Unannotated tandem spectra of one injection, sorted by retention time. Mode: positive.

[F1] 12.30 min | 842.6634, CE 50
110.0713:100 113.5949:32 125.2659:27 147.6726:32 194.0110:36 271.4556:32 396.8757:34

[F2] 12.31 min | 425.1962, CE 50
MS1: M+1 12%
60.0298:58 64.9403:51 95.0602:100 153.0264:50 219.0715:99 278.1431:94

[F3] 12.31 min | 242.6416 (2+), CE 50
58.0651:63 67.0544:24 84.0807:100 88.0393:74 134.0451:25 153.6122:29 185.1287:23 240.1703:58 242.6416:49 306.2184:38

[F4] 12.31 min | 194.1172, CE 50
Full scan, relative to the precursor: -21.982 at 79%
58.0652:33 107.0494:20 135.0441:100 176.0702:12 194.1169:56

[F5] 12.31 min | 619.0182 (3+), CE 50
215.3156:77 262.2234:92 286.4583:75 425.3773:100 530.6558:83

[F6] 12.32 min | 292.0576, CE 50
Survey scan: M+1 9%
80.0494:100 97.0286:42 200.8629:18 237.9610:17

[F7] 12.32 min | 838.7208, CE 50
92.0336:89 99.9555:92 729.0302:91 770.0518:100

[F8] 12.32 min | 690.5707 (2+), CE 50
317.9739:92 481.1097:100 520.0724:97 740.2656:86

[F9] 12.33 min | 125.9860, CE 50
40.4960:53 57.3202:53 66.2349:62 69.6840:47 82.7090:49 108.0444:100

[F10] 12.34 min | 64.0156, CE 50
45.5332:94 47.4359:100

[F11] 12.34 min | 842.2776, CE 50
110.0714:100 129.1033:39 615.0361:38 729.1085:35

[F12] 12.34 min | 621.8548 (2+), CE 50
308.5563:86 350.0361:90 351.8137:86 496.0026:89 679.8223:86 700.1908:94 863.3355:87 899.6703:90 948.8996:100 1207.9514:91

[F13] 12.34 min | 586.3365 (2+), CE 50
129.1024:100 178.7460:27 185.1654:83 193.3797:29 213.1603:48 285.8753:25 436.7440:45 575.1941:27 862.1901:25 872.4831:42

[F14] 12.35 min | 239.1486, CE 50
70.0650:57 88.0757:44 89.0598:100 128.0957:36 131.1183:63 133.0856:33

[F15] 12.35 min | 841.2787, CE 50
565.3907:100

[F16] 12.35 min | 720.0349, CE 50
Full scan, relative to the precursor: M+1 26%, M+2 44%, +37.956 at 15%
136.0616:52 167.1048:36 209.9914:35 279.1029:35 289.9576:100 403.9916:92 483.9521:86

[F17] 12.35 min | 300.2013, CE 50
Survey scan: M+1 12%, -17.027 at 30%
50.1690:71 54.9092:79 89.0600:100 146.3735:65 152.1122:70 212.3522:76

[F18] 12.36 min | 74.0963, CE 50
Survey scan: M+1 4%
46.0651:11 74.0964:100

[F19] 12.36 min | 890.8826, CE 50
647.8609:100

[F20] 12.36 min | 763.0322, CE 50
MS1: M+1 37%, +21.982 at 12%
136.0623:100 143.0790:30 535.9680:47 624.1347:31

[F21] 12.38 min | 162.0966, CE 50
86.0666:3 87.0740:10 98.0615:8 100.0773:6 115.0879:100 116.0715:3 162.0967:16

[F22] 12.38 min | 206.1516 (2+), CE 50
58.0651:26 70.0650:14 83.5508:11 84.0807:38 169.8615:12 206.1516:100 225.9578:12 241.1523:11 316.2125:11 366.5760:12

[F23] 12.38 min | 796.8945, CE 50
543.0107:100 632.7307:77 725.0016:99 753.2724:81

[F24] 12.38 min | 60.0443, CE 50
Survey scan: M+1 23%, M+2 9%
42.0339:2 43.0178:39 60.0443:100

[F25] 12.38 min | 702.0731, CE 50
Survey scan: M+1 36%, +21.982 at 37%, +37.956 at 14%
97.0285:57 107.9369:46 136.0615:77 167.9694:38 206.2424:66 250.0940:100 363.7856:56 397.9226:45 465.9902:61

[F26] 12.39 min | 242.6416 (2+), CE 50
58.0651:64 84.0807:100 88.0392:71 134.0446:27 153.6125:31 185.1284:24 240.1706:56 242.6418:35 306.2173:30 351.2389:19

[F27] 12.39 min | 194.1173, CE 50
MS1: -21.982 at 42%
58.0653:23 107.0493:23 135.0438:100 194.1172:68

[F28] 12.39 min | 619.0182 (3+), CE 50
228.4285:100 257.0699:91

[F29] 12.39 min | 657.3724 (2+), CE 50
141.8515:100 441.2382:94 490.7965:86 525.5444:88

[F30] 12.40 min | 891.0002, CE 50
577.3243:96 869.0647:100

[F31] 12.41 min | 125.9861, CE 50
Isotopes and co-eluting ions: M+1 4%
42.1609:38 43.1652:37 48.0880:37 79.5599:43 84.9596:64 92.6450:43 105.0844:36 108.0446:100

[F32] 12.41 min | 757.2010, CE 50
84.0806:43 91.0343:42 110.0715:100 120.0806:72 130.9703:46 428.7864:48 493.8421:50 558.5931:45

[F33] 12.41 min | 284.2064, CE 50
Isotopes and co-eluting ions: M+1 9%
77.6529:90 130.2653:92 156.9234:100

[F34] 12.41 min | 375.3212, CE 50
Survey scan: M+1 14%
51.1117:93 56.6790:86 67.6441:88 77.2329:100 110.8733:76 134.6511:74 135.4769:95 180.2358:75 206.4339:92

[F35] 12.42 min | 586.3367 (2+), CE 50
129.1026:97 141.1035:41 185.1651:85 213.1602:55 436.7489:100 480.2612:52 775.4303:46 813.4109:56 872.4904:54 959.5358:52

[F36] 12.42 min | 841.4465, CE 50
410.7857:100

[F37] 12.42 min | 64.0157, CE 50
47.7659:90 47.8183:96 50.9771:85 52.9161:100

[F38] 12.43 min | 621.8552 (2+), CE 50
151.8874:98 188.4709:100 235.9707:97 244.4097:98 313.8023:97 395.7228:91

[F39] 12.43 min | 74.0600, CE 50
46.0651:100 74.0604:7

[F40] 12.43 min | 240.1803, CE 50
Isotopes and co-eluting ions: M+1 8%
53.4574:80 57.2268:100 64.3390:70 79.3735:80 88.2313:73 211.9267:78

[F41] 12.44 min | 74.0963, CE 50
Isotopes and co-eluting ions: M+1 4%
46.0651:10 74.0964:100

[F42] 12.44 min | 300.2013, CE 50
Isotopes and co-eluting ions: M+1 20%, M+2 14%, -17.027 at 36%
59.9236:89 89.2060:88 101.7362:100 107.3258:89 196.9969:92 228.4328:99

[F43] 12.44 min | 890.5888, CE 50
511.0706:68 579.1096:77 767.4393:100 799.1176:76

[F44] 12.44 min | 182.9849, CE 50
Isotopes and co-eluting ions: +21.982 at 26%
42.8637:100 48.2543:93 49.7421:79 54.5311:95 57.6802:83 74.5292:84 85.2916:78

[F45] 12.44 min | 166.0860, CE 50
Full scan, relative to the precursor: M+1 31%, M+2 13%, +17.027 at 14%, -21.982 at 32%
48.3454:21 96.1459:20 98.2017:19 117.7269:22 120.0809:100

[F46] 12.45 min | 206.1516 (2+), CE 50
52.6531:13 58.0651:26 70.0653:27 84.0809:50 99.5491:14 206.1529:100 378.7601:12

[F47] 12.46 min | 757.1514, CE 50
84.0812:53 86.0960:45 110.0717:100 156.1329:34 170.0922:31 249.0021:34 438.9530:40

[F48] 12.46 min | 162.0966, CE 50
65.7729:25 88.6496:24 107.5600:28 110.5442:27 115.0881:100

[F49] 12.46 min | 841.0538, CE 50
449.2122:100

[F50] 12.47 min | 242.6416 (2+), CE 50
58.0651:62 67.0541:22 84.0806:100 88.0392:77 134.0446:22 153.6125:29 185.1282:25 240.1707:52 242.6417:33 306.2174:35

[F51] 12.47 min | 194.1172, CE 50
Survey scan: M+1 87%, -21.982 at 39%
58.0652:26 107.0493:21 135.0439:100 194.1173:57

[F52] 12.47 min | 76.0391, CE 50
43.6361:68 55.1630:61 58.6692:77 59.6722:81 64.7865:67 69.0579:69 76.0392:100

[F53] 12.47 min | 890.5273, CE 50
572.2088:100

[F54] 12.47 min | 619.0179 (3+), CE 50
219.0039:90 333.0467:83 898.9143:100

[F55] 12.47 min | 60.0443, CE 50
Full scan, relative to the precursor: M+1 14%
42.0338:2 43.0178:38 44.0491:1 50.5879:1 51.6397:1 60.0443:100

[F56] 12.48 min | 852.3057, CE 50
110.0713:100 120.0804:46 129.1032:33 354.6683:29

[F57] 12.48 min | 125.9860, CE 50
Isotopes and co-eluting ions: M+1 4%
43.0171:37 84.9596:50 106.0978:46 108.0442:100

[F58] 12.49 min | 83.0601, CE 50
42.0338:100 83.0604:28

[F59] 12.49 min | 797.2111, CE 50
486.6848:84 497.3532:100 517.7703:100 571.5295:89 615.5932:83 627.1017:99 667.0996:99 750.7214:74

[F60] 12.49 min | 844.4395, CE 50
110.0714:100 120.0805:40 129.1029:28 161.0940:26 623.9865:30

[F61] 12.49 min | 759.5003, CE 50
102.0563:89 110.0716:96 117.0960:95 290.9679:82 461.1830:92 514.2591:94 753.6180:100

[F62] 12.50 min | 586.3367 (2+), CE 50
129.1022:100 129.4043:50 157.0964:52 185.1647:95 213.1609:63 213.9214:50 318.1249:55 436.7451:58 704.3944:67 872.4907:76

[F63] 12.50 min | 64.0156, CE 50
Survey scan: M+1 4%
42.3805:84 61.7745:100

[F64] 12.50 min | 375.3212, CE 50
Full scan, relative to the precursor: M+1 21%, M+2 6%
51.8267:97 76.0209:93 170.4798:100 178.1750:99 229.6849:94

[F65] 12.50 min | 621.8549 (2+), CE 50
928.1047:89 966.5982:100 1200.9536:88

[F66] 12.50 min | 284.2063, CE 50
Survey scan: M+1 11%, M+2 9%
60.9947:94 66.6061:100 281.6133:96

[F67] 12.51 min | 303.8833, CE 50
58.0650:34 91.0541:100 208.8821:8 212.2373:21

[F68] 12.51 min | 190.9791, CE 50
55.7243:89 92.1354:94 105.9632:100

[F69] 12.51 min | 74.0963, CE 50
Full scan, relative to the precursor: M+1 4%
46.0651:11 74.0964:100

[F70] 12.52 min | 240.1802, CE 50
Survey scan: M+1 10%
57.0790:100 64.3612:82 108.9044:96 125.4447:99

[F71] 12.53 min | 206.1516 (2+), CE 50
52.5437:21 58.0652:26 63.0069:21 66.3579:20 84.0808:54 206.1525:100 211.3154:22 241.1579:22 250.0394:21 285.2230:19

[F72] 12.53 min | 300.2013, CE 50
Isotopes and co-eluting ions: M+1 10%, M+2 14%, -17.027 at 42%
58.0655:78 59.8469:81 60.4368:73 83.3980:74 89.0594:100 101.3335:87 147.5501:84

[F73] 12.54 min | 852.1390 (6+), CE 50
1400.1770:89 2404.2708:91 4258.9800:82 4330.8955:100

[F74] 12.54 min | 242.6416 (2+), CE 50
58.0650:63 67.0543:18 84.0807:100 88.0393:56 128.1069:18 153.6126:32 240.1716:52 242.6436:34 306.2179:42 351.2375:18

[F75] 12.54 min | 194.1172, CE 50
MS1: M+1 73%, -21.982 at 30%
58.0652:25 107.0493:32 135.0439:100 194.1176:49

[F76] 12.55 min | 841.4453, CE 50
1059.5835:100 1138.7943:94

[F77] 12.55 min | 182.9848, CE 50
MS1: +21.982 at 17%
44.2489:72 64.3413:67 90.2344:66 90.3873:84 110.0152:78 113.9637:100

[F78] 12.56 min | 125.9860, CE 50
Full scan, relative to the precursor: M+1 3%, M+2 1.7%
68.9957:38 83.1112:45 84.9597:77 88.8954:38 108.0445:100

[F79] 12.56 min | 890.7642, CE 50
654.3394:100 827.1669:97

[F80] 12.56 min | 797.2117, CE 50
797.0147:100 1795.9985:89

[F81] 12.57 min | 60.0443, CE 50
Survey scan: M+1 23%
42.0337:2 43.0178:35 60.0443:100

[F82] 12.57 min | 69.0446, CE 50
40.0673:12 47.4220:12 47.5421:13 47.8546:12 48.4646:12 50.4067:12 51.3821:13 55.5917:12 62.2812:13 69.0446:100

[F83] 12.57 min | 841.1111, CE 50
416.2325:100

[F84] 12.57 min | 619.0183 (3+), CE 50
168.7868:79 199.4337:75 228.4272:100 250.7538:81 474.9005:82 529.8062:74 786.7420:86 1327.3781:91 1601.1824:89 1786.8475:79

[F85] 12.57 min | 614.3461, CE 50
72.0812:100 84.0806:70 158.0936:68 501.9141:77

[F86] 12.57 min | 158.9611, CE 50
49.8252:74 66.3362:85 72.0808:100 87.4111:79 91.1434:76 118.6583:81 131.1174:82

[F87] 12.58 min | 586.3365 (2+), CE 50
602.8649:88 945.1711:100

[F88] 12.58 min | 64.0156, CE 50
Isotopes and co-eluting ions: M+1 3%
44.2690:93 45.0606:96 45.9525:91 48.3272:95 52.5564:89 55.3531:100 55.5049:93 56.1761:94 56.4439:99 58.4911:94

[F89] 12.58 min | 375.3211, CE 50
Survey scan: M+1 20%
74.6971:94 76.6032:84 102.2369:91 121.8925:99 129.8329:95 144.4703:86 155.7129:76 266.9366:100

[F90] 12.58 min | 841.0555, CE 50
487.5119:100

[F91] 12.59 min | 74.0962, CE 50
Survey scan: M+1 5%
46.0651:11 74.0964:100

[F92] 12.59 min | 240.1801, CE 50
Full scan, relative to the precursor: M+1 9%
68.7727:91 78.0525:100 117.0808:97 177.9852:91

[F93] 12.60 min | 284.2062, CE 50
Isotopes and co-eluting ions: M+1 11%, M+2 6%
52.0290:85 100.8441:85 101.1073:90 101.5838:82 111.5500:81 129.9120:100 183.3471:87

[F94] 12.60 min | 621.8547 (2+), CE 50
159.3152:87 485.4158:100 563.1265:96

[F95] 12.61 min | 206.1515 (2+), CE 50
58.0652:42 77.0502:17 84.0810:31 108.3270:14 202.8310:16 206.1528:100 223.8051:17 228.4212:23 359.7547:21 403.6064:17

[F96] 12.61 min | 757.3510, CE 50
84.0806:39 86.0964:50 94.0599:21 110.0715:100

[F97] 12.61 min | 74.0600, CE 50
46.0651:100 74.0603:7

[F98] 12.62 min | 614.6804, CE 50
70.0650:100 72.0809:93 84.0809:85 86.0961:63 129.1028:62 163.8033:52 178.8875:50 575.6636:60

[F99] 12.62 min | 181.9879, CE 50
63.8414:74 64.1899:84 77.4626:88 117.0853:83 139.1231:100 177.2477:87

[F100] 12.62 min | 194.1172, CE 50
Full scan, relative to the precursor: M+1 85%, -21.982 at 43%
58.0652:27 85.9811:9 107.0492:31 135.0441:100 194.1174:61

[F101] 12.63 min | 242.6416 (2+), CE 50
55.5496:37 58.0653:43 81.1351:38 84.0810:100 88.0392:49 240.1698:76 433.4913:42

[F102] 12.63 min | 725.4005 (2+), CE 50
202.4353:69 208.3970:63 359.6588:73 696.0865:88 1064.3541:100

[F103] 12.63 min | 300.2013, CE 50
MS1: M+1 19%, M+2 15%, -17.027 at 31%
59.4635:83 85.0564:100 290.3141:84

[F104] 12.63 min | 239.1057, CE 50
89.0599:100 102.4499:27 113.3141:31 183.0568:25 239.1055:65

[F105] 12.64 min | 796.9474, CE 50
795.9993:84 796.2036:100 1055.7063:91

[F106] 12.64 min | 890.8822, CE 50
613.1755:84 643.9017:78 659.2630:100 700.9560:90 767.4409:76

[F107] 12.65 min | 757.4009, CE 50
84.0805:62 86.0965:59 110.0713:100 129.1028:30 145.8706:29 235.1221:27 361.8122:34 406.7492:27 748.9630:32

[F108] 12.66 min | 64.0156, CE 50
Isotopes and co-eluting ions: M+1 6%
40.4181:76 40.5449:79 50.3506:100

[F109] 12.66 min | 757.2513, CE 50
862.6897:100 922.4307:88

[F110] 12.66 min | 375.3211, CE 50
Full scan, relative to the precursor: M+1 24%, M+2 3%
50.6268:100 286.8956:93

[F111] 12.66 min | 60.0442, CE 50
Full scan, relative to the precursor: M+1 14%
42.0338:2 42.6683:1 43.0178:33 46.5114:1 60.0443:100

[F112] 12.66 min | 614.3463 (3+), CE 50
284.6978:77 710.7163:100

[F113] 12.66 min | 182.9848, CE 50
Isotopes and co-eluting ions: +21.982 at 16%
43.4178:47 48.4727:49 56.8201:55 58.7513:47 113.9639:100 166.5654:51

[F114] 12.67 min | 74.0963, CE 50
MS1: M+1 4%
46.0650:11 74.0963:100

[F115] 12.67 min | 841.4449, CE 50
841.5633:76 957.9676:85 1800.6071:74 4309.5840:92 5356.0762:100

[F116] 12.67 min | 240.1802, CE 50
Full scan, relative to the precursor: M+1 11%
73.1349:97 102.8502:100 110.6159:91 113.2710:92 144.7398:98

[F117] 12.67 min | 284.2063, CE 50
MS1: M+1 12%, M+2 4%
55.9336:84 87.9139:88 95.0819:100 119.9218:91

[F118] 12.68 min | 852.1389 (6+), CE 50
1075.0050:82 1374.7197:76 1441.5582:100 1708.5793:78 1719.5887:75 2841.5950:92 2842.8560:76 3729.4565:85 3748.9934:78 4727.7139:81

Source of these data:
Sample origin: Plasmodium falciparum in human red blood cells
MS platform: Thermo Orbitrap Exploris 240
Health: infected
Time: 8 h
Material: red blood cells
Treatment: vehicle (DMSO)
Strain: PfD7-GFP
Sample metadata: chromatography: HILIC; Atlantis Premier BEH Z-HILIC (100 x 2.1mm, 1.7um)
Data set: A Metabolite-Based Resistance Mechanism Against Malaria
